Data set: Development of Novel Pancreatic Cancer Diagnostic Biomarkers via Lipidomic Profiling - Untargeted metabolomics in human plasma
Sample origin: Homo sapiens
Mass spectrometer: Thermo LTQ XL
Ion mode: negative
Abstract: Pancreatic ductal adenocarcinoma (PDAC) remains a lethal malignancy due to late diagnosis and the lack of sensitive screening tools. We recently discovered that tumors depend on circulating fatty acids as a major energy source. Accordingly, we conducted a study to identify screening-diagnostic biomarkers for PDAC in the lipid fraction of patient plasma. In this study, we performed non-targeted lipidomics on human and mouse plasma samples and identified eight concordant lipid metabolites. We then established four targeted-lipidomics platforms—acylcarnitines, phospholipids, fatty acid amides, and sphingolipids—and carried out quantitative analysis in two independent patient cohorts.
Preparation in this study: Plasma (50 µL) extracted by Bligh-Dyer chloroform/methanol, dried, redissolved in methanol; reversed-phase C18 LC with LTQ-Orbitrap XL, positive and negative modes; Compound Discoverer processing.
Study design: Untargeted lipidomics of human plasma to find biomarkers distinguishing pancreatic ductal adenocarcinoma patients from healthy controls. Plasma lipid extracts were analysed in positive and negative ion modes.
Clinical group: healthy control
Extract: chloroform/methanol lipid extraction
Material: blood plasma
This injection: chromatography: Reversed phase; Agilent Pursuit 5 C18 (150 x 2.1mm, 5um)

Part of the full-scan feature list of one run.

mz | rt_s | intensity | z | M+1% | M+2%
190.9 | 23 | 5.7e4 | - | - | -
91.0 | 24 | 3.3e5 | - | - | -
91.0 | 36 | 4.6e5 | - | - | -
384.9 | 41 | 5.1e4 | - | - | -
157.0 | 49 | 4.2e4 | - | - | -
306.9 | 56 | 4.4e4 | - | - | -
91.0 | 56 | 2.7e5 | - | - | -
190.9 | 65 | 4.7e4 | - | - | -
162.8 | 70 | 1.2e6 | - | - | -
160.8 | 70 | 1.2e6 | - | - | -
197.8 | 70 | 6.0e5 | - | - | -
195.8 | 70 | 4.6e5 | - | - | -
164.8 | 70 | 4.0e5 | - | - | -
154.9 | 70 | 2.9e5 | - | - | -
156.9 | 70 | 2.0e5 | - | - | -
150.9 | 72 | 1.3e6 | - | - | -
152.9 | 72 | 1.2e6 | - | - | -
268.8 | 72 | 9.6e5 | - | - | -
210.8 | 72 | 7.4e5 | - | - | -
208.8 | 72 | 5.9e5 | - | - | -
154.9 | 72 | 4.2e5 | - | - | -
212.8 | 72 | 3.7e5 | - | - | -
284.8 | 72 | 3.5e5 | - | - | -
94.9 | 73 | 1.2e6 | - | - | -
92.9 | 73 | 1.1e6 | - | - | -
270.8 | 73 | 5.7e5 | - | - | -
266.8 | 73 | 5.5e5 | - | - | -
215.0 | 73 | 2.4e6 | - | - | -
217.0 | 73 | 8.4e5 | - | - | -
187.0 | 73 | 3.2e5 | - | - | -
269.1 | 74 | 4.5e5 | - | - | -
220.9 | 75 | 2.8e5 | - | - | -
218.9 | 76 | 3.1e5 | - | - | -
278.8 | 76 | 2.2e5 | - | - | -
228.9 | 79 | 4.0e5 | - | - | -
170.9 | 79 | 5.1e5 | - | - | -
118.9 | 79 | 2.4e5 | - | - | -
238.9 | 80 | 4.8e5 | - | - | -
230.9 | 80 | 2.6e5 | - | - | -
296.9 | 80 | 2.3e5 | - | - | -
113.0 | 80 | 2.7e6 | - | - | -
103.0 | 80 | 1.9e6 | - | - | -
179.1 | 80 | 9.3e5 | - | - | -
225.1 | 80 | 9.0e5 | - | - | -
105.0 | 80 | 6.4e5 | - | - | -
91.0 | 80 | 4.8e5 | - | - | -
181.0 | 80 | 4.6e5 | - | - | -
129.0 | 80 | 2.7e5 | - | - | -
89.0 | 81 | 4.3e5 | - | - | -
249.0 | 84 | 3.3e5 | - | - | -
157.0 | 85 | 5.4e5 | - | - | -
420.2 | 87 | 2.0e5 | - | - | -
147.0 | 87 | 5.6e5 | - | - | -
464.3 | 87 | 2.1e5 | - | - | -
201.0 | 87 | 2.0e5 | - | - | -
149.0 | 87 | 1.7e5 | - | - | -
187.0 | 89 | 5.3e5 | - | - | -
152.9 | 89 | 4.3e5 | - | - | -
167.0 | 89 | 3.7e5 | - | - | -
210.8 | 89 | 2.5e5 | - | - | -
187.0 | 89 | 2.1e5 | - | - | -
208.8 | 89 | 1.9e5 | - | - | -
150.9 | 90 | 4.2e5 | - | - | -
108.9 | 90 | 1.7e5 | - | - | -
197.8 | 92 | 7.1e5 | - | - | -
195.8 | 92 | 5.5e5 | - | - | -
164.8 | 92 | 4.6e5 | - | - | -
199.8 | 92 | 3.5e5 | - | - | -
160.8 | 92 | 1.4e6 | - | - | -
162.8 | 92 | 1.3e6 | - | - | -
367.2 | 92 | 3.1e5 | - | - | -
129.1 | 93 | 2.6e5 | - | - | -
369.2 | 99 | 1.7e5 | - | - | -
154.9 | 104 | 1.3e5 | - | - | -
269.8 | 109 | 1.2e5 | - | - | -
271.8 | 110 | 1.0e5 | - | - | -
219.8 | 113 | 1.2e5 | - | - | -
255.8 | 114 | 1.2e5 | - | - | -
257.8 | 114 | 1.1e5 | - | - | -
412.2 | 114 | 8.0e5 | 1 | 21 | -
411.2 | 114 | 5.9e5 | - | - | -
420.2 | 120 | 3.1e6 | 1 | 24 | -
410.2 | 120 | 2.6e6 | - | - | -
374.2 | 120 | 4.3e5 | - | - | -
239.1 | 121 | 1.5e5 | - | - | -
269.8 | 132 | 1.6e5 | - | - | -
271.8 | 132 | 1.5e5 | - | - | -
164.9 | 132 | 1.2e5 | - | - | -
331.1 | 138 | 1.5e5 | - | - | -
293.2 | 140 | 1.7e6 | 1 | 18 | -
329.2 | 140 | 5.2e5 | - | - | -
191.1 | 140 | 4.1e5 | - | - | -
351.1 | 140 | 2.1e5 | - | - | -
219.8 | 144 | 1.7e5 | - | - | -
221.8 | 144 | 1.1e5 | - | - | -
233.9 | 144 | 7.9e4 | - | - | -
255.8 | 147 | 1.9e5 | - | - | -
257.8 | 147 | 1.7e5 | - | - | -
154.9 | 147 | 6.3e4 | - | - | -
169.0 | 148 | 8.3e4 | - | - | -
105.0 | 149 | 1.3e5 | - | - | -
420.2 | 149 | 7.1e4 | - | - | -
213.0 | 155 | 1.5e5 | - | - | -
344.0 | 155 | 8.8e4 | - | - | -
187.0 | 155 | 5.5e4 | - | - | -
232.9 | 157 | 5.6e4 | - | - | -
228.9 | 158 | 5.7e4 | - | - | -
213.1 | 163 | 5.3e4 | - | - | -
267.1 | 163 | 4.4e4 | - | - | -
311.2 | 167 | 5.9e4 | - | - | -
170.9 | 169 | 1.2e5 | - | - | -
155.0 | 169 | 4.4e4 | - | - | -
141.0 | 169 | 4.3e4 | - | - | -
238.9 | 172 | 1.1e5 | - | - | -
159.0 | 172 | 5.5e4 | - | - | -
265.1 | 173 | 7.5e4 | - | - | -
297.2 | 176 | 8.5e4 | - | - | -
233.2 | 178 | 1.4e5 | - | - | -
277.1 | 183 | 7.7e4 | - | - | -
215.2 | 184 | 6.7e4 | - | - | -
113.0 | 188 | 9.7e5 | - | - | -
181.0 | 188 | 2.3e5 | - | - | -
91.0 | 188 | 2.2e5 | - | - | -
175.0 | 188 | 2.1e5 | - | - | -
249.0 | 188 | 1.4e5 | - | - | -
242.9 | 188 | 8.7e4 | - | - | -
239.2 | 188 | 7.1e4 | - | - | -
173.1 | 188 | 5.2e4 | - | - | -
321.2 | 190 | 5.3e4 | - | - | -
311.2 | 192 | 2.6e5 | 1 | 18 | -
239.1 | 192 | 2.0e5 | - | - | -
315.3 | 198 | 5.7e4 | - | - | -
391.3 | 202 | 4.1e6 | 1 | 26 | 3
427.3 | 202 | 7.6e5 | 1 | 27 | -
459.3 | 202 | 2.5e5 | 1 | 24 | -
429.3 | 202 | 2.3e5 | 1 | 27 | -
449.3 | 202 | 1.4e5 | - | - | -
454.3 | 202 | 6.2e4 | - | - | -
325.2 | 205 | 3.6e5 | 1 | 18 | -
238.9 | 206 | 6.7e4 | - | - | -
105.0 | 206 | 5.7e4 | - | - | -
170.9 | 207 | 5.7e4 | - | - | -
293.2 | 207 | 3.8e4 | - | - | -
241.2 | 207 | 9.0e4 | - | - | -
250.1 | 210 | 6.1e5 | 1 | 16 | -
306.9 | 211 | 3.3e4 | - | - | -
316.9 | 214 | 5.5e4 | - | - | -
323.2 | 215 | 3.6e5 | - | - | -
313.1 | 215 | 1.7e5 | - | - | -
277.2 | 215 | 9.3e4 | - | - | -
315.1 | 215 | 6.6e4 | - | - | -
339.2 | 218 | 2.1e5 | 1 | 19 | -
297.2 | 219 | 1.2e5 | - | - | -
243.2 | 224 | 6.3e4 | - | - | -
257.2 | 226 | 4.6e4 | - | - | -
512.3 | 226 | 2.4e5 | 1 | 23 | -
449.3 | 226 | 4.1e4 | - | - | -
586.3 | 227 | 1.3e5 | 1 | 31 | -
498.3 | 228 | 5.3e4 | - | - | -
562.3 | 229 | 5.7e4 | - | - | -
130.0 | 229 | 2.7e4 | - | - | -
473.3 | 234 | 3.2e5 | 1 | 28 | -
538.3 | 235 | 4.7e5 | 1 | 27 | -
378.2 | 235 | 9.9e4 | - | - | -
271.2 | 235 | 4.9e4 | - | - | -
528.3 | 235 | 4.8e4 | - | - | -
299.3 | 235 | 6.5e4 | - | - | -
269.2 | 235 | 4.8e4 | - | - | -
297.2 | 239 | 8.6e4 | - | - | -
285.2 | 239 | 4.8e4 | - | - | -
249.1 | 240 | 9.3e4 | - | - | -
612.3 | 241 | 2.2e5 | 1 | 34 | -
524.3 | 242 | 3.1e5 | 1 | 31 | 20
588.3 | 242 | 2.5e5 | 1 | 33 | -
500.3 | 244 | 1.7e5 | 1 | 27 | -
295.2 | 244 | 4.7e4 | - | - | -
564.3 | 245 | 1.3e6 | 1 | 30 | 5
554.3 | 245 | 7.3e4 | - | - | -
632.3 | 245 | 4.6e4 | - | - | -
476.3 | 246 | 3.4e5 | 1 | 23 | -
346.2 | 248 | 6.0e4 | - | - | -
379.2 | 250 | 2.4e5 | - | - | -
333.2 | 250 | 7.0e4 | - | - | -
608.3 | 250 | 5.6e4 | - | - | -
614.3 | 250 | 4.0e4 | - | - | -
249.0 | 252 | 5.3e4 | - | - | -
103.0 | 252 | 4.0e4 | - | - | -
145.1 | 252 | 2.5e4 | - | - | -
590.3 | 254 | 1.2e5 | - | - | -
566.3 | 254 | 1.0e5 | 1 | 30 | -
532.3 | 255 | 2.5e4 | - | - | -
531.3 | 255 | 2.4e4 | - | - | -
540.3 | 257 | 3.0e6 | 1 | 27 | 5
480.3 | 257 | 4.0e4 | - | - | -
452.3 | 258 | 1.8e5 | 1 | 19 | -
155.0 | 258 | 2.0e4 | - | - | -
530.3 | 259 | 9.0e4 | - | - | -
339.2 | 261 | 3.1e5 | 1 | 24 | -
297.2 | 262 | 1.0e5 | - | - | -
566.3 | 263 | 1.2e6 | 1 | 30 | 5
478.3 | 263 | 1.1e5 | - | - | -
556.3 | 263 | 5.9e4 | - | - | -
634.3 | 264 | 5.3e4 | - | - | -
313.3 | 264 | 6.7e4 | - | - | -
301.2 | 265 | 2.1e5 | - | - | -
271.2 | 266 | 6.7e5 | 1 | 17 | -
389.2 | 266 | 8.4e4 | - | - | -
285.2 | 266 | 4.6e4 | - | - | -
277.2 | 267 | 1.4e5 | - | - | -
334.3 | 267 | 7.6e4 | - | - | -
436.3 | 269 | 7.0e4 | - | - | -
524.3 | 270 | 1.1e5 | - | - | -
465.3 | 270 | 9.2e4 | - | - | -
173.1 | 270 | 7.3e4 | - | - | -
187.1 | 270 | 4.0e4 | - | - | -
554.3 | 271 | 1.4e5 | - | - | -
297.2 | 271 | 6.2e4 | - | - | -
360.3 | 272 | 8.2e4 | - | - | -
249.0 | 273 | 2.1e5 | - | - | -
316.9 | 273 | 8.3e4 | - | - | -
238.9 | 273 | 4.7e4 | - | - | -
113.0 | 274 | 8.3e5 | - | - | -
181.0 | 274 | 2.0e5 | - | - | -
175.0 | 274 | 4.9e4 | - | - | -
479.4 | 275 | 1.5e5 | - | - | -
735.6 | 275 | 7.2e4 | - | - | -
526.3 | 275 | 6.0e4 | - | - | -
363.2 | 276 | 4.6e5 | 1 | 24 | -
365.2 | 276 | 1.5e5 | - | - | -
327.2 | 277 | 2.4e6 | 1 | 24 | -
395.2 | 277 | 2.1e5 | - | - | -
283.2 | 277 | 1.5e5 | - | - | -
659.5 | 278 | 1.2e5 | 1 | 43 | -
169.0 | 278 | 4.9e4 | - | - | -
303.2 | 280 | 2.9e5 | - | - | -
103.0 | 281 | 9.8e4 | - | - | -
349.3 | 282 | 9.0e5 | 1 | 19 | -
351.3 | 282 | 2.8e5 | - | - | -
391.3 | 282 | 3.6e5 | - | - | -
359.3 | 283 | 4.1e5 | - | - | -
465.3 | 283 | 2.5e5 | - | - | -
313.3 | 283 | 1.3e5 | - | - | -
396.2 | 283 | 1.2e5 | - | - | -
493.4 | 283 | 1.0e5 | - | - | -
279.2 | 284 | 1.5e6 | 1 | 19 | -
299.3 | 284 | 2.1e5 | - | - | -
325.2 | 284 | 1.7e5 | - | - | -
327.3 | 284 | 1.5e5 | - | - | -
363.2 | 285 | 2.2e5 | - | - | -
341.3 | 285 | 1.6e5 | - | - | -
480.3 | 285 | 3.6e5 | 1 | 26 | -
329.2 | 286 | 3.8e5 | - | - | -
568.4 | 286 | 1.3e6 | 1 | 29 | 6
744.4 | 286 | 9.5e4 | - | - | -
558.3 | 287 | 6.2e4 | - | - | -
636.3 | 287 | 6.7e4 | - | - | -
425.3 | 287 | 5.4e4 | - | - | -
173.1 | 289 | 8.2e4 | - | - | -
201.1 | 289 | 3.5e4 | - | - | -
493.4 | 289 | 3.3e4 | - | - | -
145.1 | 289 | 3.1e4 | - | - | -
169.0 | 290 | 5.1e4 | - | - | -
466.3 | 290 | 4.8e4 | - | - | -
187.1 | 291 | 4.1e4 | - | - | -
507.4 | 291 | 5.7e4 | - | - | -
213.0 | 294 | 4.8e4 | - | - | -
299.3 | 295 | 1.8e5 | 1 | 19 | -
103.0 | 295 | 8.0e4 | - | - | -
238.9 | 295 | 5.0e4 | - | - | -
130.9 | 295 | 4.2e4 | - | - | -
170.9 | 295 | 3.2e4 | - | - | -
297.2 | 299 | 1.0e5 | - | - | -
255.2 | 299 | 7.1e5 | 1 | 17 | -
301.2 | 299 | 1.8e5 | - | - | -
355.3 | 299 | 1.7e5 | - | - | -
369.3 | 299 | 1.5e5 | - | - | -
355.2 | 299 | 1.3e5 | - | - | -
305.2 | 299 | 1.2e5 | - | - | -
441.2 | 299 | 1.1e5 | - | - | -
313.3 | 299 | 9.1e4 | - | - | -
521.4 | 299 | 8.6e4 | - | - | -
325.3 | 299 | 7.0e4 | - | - | -
113.0 | 300 | 1.3e6 | - | - | -
249.0 | 300 | 3.7e5 | - | - | -
181.0 | 300 | 3.6e5 | - | - | -
316.9 | 300 | 1.7e5 | - | - | -
493.3 | 303 | 1.8e5 | - | - | -
331.3 | 303 | 2.7e5 | - | - | -
281.2 | 304 | 3.4e6 | 1 | 20 | -
327.3 | 304 | 5.9e5 | 1 | 21 | -
563.5 | 304 | 2.0e5 | - | - | -
341.3 | 304 | 1.8e5 | - | - | -
365.2 | 304 | 1.1e5 | - | - | -
383.4 | 304 | 8.7e4 | - | - | -
381.2 | 304 | 8.6e4 | - | - | -
297.2 | 304 | 1.2e5 | - | - | -
397.4 | 305 | 9.6e4 | - | - | -
344.1 | 305 | 7.3e4 | - | - | -
317.2 | 306 | 1.0e5 | - | - | -
393.3 | 307 | 3.0e5 | - | - | -
334.3 | 307 | 1.2e5 | - | - | -
395.3 | 307 | 9.5e4 | - | - | -
337.3 | 308 | 9.2e4 | - | - | -
173.1 | 310 | 8.4e4 | - | - | -
187.1 | 310 | 4.9e4 | - | - | -
103.0 | 311 | 1.2e5 | - | - | -
238.9 | 311 | 7.0e4 | - | - | -
306.9 | 312 | 4.2e4 | - | - | -
130.0 | 312 | 4.1e4 | - | - | -
377.3 | 312 | 7.3e5 | 1 | 23 | -
169.0 | 312 | 4.8e4 | - | - | -
346.2 | 313 | 6.3e5 | 1 | 19 | -
564.3 | 313 | 5.8e5 | 1 | 35 | -
387.3 | 313 | 3.1e5 | 1 | 20 | -
379.3 | 313 | 2.3e5 | - | - | -
404.3 | 313 | 1.5e5 | - | - | -
170.9 | 313 | 4.1e4 | - | - | -
341.3 | 318 | 3.0e4 | - | - | -
658.5 | 323 | 4.8e4 | - | - | -
187.1 | 323 | 3.7e4 | - | - | -
243.2 | 323 | 2.3e4 | - | - | -
145.1 | 324 | 2.5e4 | - | - | -
157.0 | 324 | 2.3e4 | - | - | -
201.1 | 326 | 3.4e4 | - | - | -
229.2 | 326 | 2.7e4 | - | - | -
159.0 | 326 | 2.6e4 | - | - | -
293.2 | 326 | 2.5e4 | - | - | -
491.3 | 328 | 5.9e4 | - | - | -
306.9 | 328 | 2.3e4 | - | - | -
527.3 | 328 | 3.9e4 | - | - | -
411.4 | 332 | 4.5e4 | - | - | -
283.3 | 333 | 4.0e5 | 1 | 19 | -
383.2 | 333 | 1.4e5 | - | - | -
329.3 | 333 | 7.8e4 | - | - | -
319.2 | 333 | 6.2e4 | - | - | -
383.3 | 333 | 6.1e4 | - | - | -
355.3 | 333 | 5.8e4 | - | - | -
397.4 | 333 | 5.3e4 | - | - | -
370.3 | 333 | 7.3e4 | - | - | -
367.2 | 334 | 4.3e4 | - | - | -
372.3 | 334 | 1.0e5 | - | - | -
309.3 | 336 | 6.8e4 | - | - | -
353.3 | 336 | 4.6e4 | - | - | -
213.0 | 336 | 5.9e4 | - | - | -
293.2 | 337 | 4.9e4 | - | - | -
229.2 | 338 | 3.7e4 | - | - | -
271.2 | 338 | 2.9e4 | - | - | -
215.2 | 338 | 2.8e4 | - | - | -
173.1 | 338 | 6.7e4 | - | - | -
187.1 | 338 | 4.4e4 | - | - | -
201.1 | 338 | 3.9e4 | - | - | -
130.9 | 342 | 1.0e5 | - | - | -
115.9 | 342 | 7.4e4 | - | - | -
100.9 | 342 | 6.2e4 | - | - | -
139.0 | 342 | 5.9e4 | - | - | -
369.3 | 342 | 5.8e4 | - | - | -
116.9 | 342 | 5.3e4 | - | - | -
344.0 | 342 | 5.1e4 | - | - | -
165.0 | 342 | 4.2e4 | - | - | -
159.0 | 342 | 4.1e4 | - | - | -
405.3 | 343 | 3.1e4 | - | - | -
885.5 | 343 | 1.2e5 | 1 | 56 | -
615.5 | 343 | 3.6e4 | - | - | -
115.2 | 343 | 2.6e4 | - | - | -
861.5 | 348 | 2.3e4 | - | - | -
257.2 | 353 | 1.7e4 | - | - | -
105.0 | 357 | 1.8e4 | - | - | -
229.2 | 360 | 2.7e4 | - | - | -
215.2 | 360 | 2.3e4 | - | - | -
187.1 | 361 | 3.4e4 | - | - | -
201.1 | 361 | 2.8e4 | - | - | -
243.2 | 361 | 2.1e4 | - | - | -
257.2 | 361 | 1.9e4 | - | - | -
355.3 | 362 | 2.4e4 | - | - | -
381.3 | 364 | 3.1e4 | - | - | -
159.1 | 367 | 2.6e4 | - | - | -
103.0 | 368 | 6.9e4 | - | - | -
130.0 | 368 | 3.3e4 | - | - | -
105.0 | 368 | 2.4e4 | - | - | -
384.9 | 370 | 2.1e4 | - | - | -
249.0 | 371 | 1.5e5 | - | - | -
316.9 | 371 | 7.2e4 | - | - | -
238.9 | 371 | 4.9e4 | - | - | -
170.9 | 371 | 2.8e4 | - | - | -
306.9 | 371 | 2.4e4 | - | - | -
729.6 | 372 | 3.1e4 | - | - | -
699.6 | 373 | 2.2e4 | - | - | -
719.5 | 378 | 1.2e5 | 1 | 38 | -
145.1 | 380 | 2.3e4 | - | - | -
653.6 | 380 | 5.9e4 | 1 | 38 | -
643.6 | 380 | 3.0e4 | - | - | -
745.5 | 385 | 1.9e5 | 1 | 43 | 11
813.5 | 385 | 1.9e4 | - | - | -
554.5 | 389 | 2.9e4 | - | - | -
157.0 | 390 | 2.2e4 | - | - | -
293.2 | 391 | 1.3e4 | - | - | -
215.2 | 393 | 1.6e4 | - | - | -
131.0 | 395 | 1.9e4 | - | - | -
130.0 | 395 | 1.8e4 | - | - | -
115.9 | 395 | 1.4e4 | - | - | -
